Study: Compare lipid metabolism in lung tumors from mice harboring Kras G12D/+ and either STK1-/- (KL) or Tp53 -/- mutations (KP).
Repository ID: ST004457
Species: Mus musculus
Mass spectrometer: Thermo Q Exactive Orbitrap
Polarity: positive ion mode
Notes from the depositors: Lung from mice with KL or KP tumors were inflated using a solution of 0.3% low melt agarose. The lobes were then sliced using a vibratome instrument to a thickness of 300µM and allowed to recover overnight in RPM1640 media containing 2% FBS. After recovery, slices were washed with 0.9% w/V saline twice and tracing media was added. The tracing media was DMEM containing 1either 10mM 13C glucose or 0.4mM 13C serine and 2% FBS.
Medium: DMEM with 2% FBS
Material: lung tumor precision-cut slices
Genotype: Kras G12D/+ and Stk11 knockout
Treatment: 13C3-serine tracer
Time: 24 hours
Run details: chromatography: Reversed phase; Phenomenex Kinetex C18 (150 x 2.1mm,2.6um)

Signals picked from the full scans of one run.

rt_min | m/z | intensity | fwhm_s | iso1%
16.12 | 863.755 | 6.9e5 | 9 | -
16.13 | 1685.528 | 2.8e6 | 15 | 92
16.13 | 879.874 | 2.1e6 | 18 | -
16.13 | 555.517 | 1.4e6 | 20 | -
16.13 | 866.769 | 1.3e6 | 19 | -
16.13 | 936.764 | 9.4e5 | 8 | -
16.13 | 994.330 | 8.9e5 | 7 | 78
16.13 | 911.856 | 6.1e5 | 9 | -
16.14 | 866.829 | 7.2e6 | 18 | -
16.14 | 934.787 | 8.2e5 | 6 | -
16.14 | 960.764 | 7.2e5 | 6 | -
16.14 | 869.778 | 6.7e5 | 16 | -
16.14 | 865.767 | 1.2e6 | 28 | -
16.14 | 915.857 | 1.0e6 | 24 | -
16.14 | 906.850 | 6.3e5 | 6 | -
16.15 | 871.847 | 7.1e6 | 16 | 64
16.15 | 855.731 | 3.9e6 | 20 | -
16.15 | 552.507 | 1.8e6 | 20 | -
16.16 | 894.804 | 1.1e6 | 14 | 80
16.17 | 875.860 | 6.2e6 | 17 | 54
16.17 | 554.513 | 4.3e6 | 17 | -
16.17 | 1682.517 | 3.6e6 | 16 | 101
16.17 | 576.507 | 3.0e6 | 16 | -
16.17 | 1032.896 | 1.6e6 | 39 | -
16.17 | 914.855 | 1.4e6 | 22 | -
16.17 | 837.739 | 1.2e6 | 12 | -
16.17 | 1681.514 | 1.1e6 | 16 | -
16.17 | 1685.466 | 1.0e6 | 14 | 75
16.17 | 892.800 | 8.0e5 | 16 | -
16.17 | 1688.539 | 7.4e5 | 7 | -
16.17 | 1737.566 | 6.5e5 | 12 | -
16.18 | 551.503 | 4.3e6 | 21 | -
16.18 | 874.857 | 4.3e6 | 18 | -
16.18 | 862.784 | 8.6e5 | 16 | -
16.18 | 580.519 | 8.4e5 | 11 | -
16.18 | 1034.903 | 7.0e5 | 27 | -
16.19 | 836.736 | 1.3e6 | 10 | -
16.20 | 888.766 | 1.9e6 | 12 | 59
16.20 | 932.775 | 1.3e6 | 21 | -
16.20 | 859.746 | 1.1e6 | 16 | -
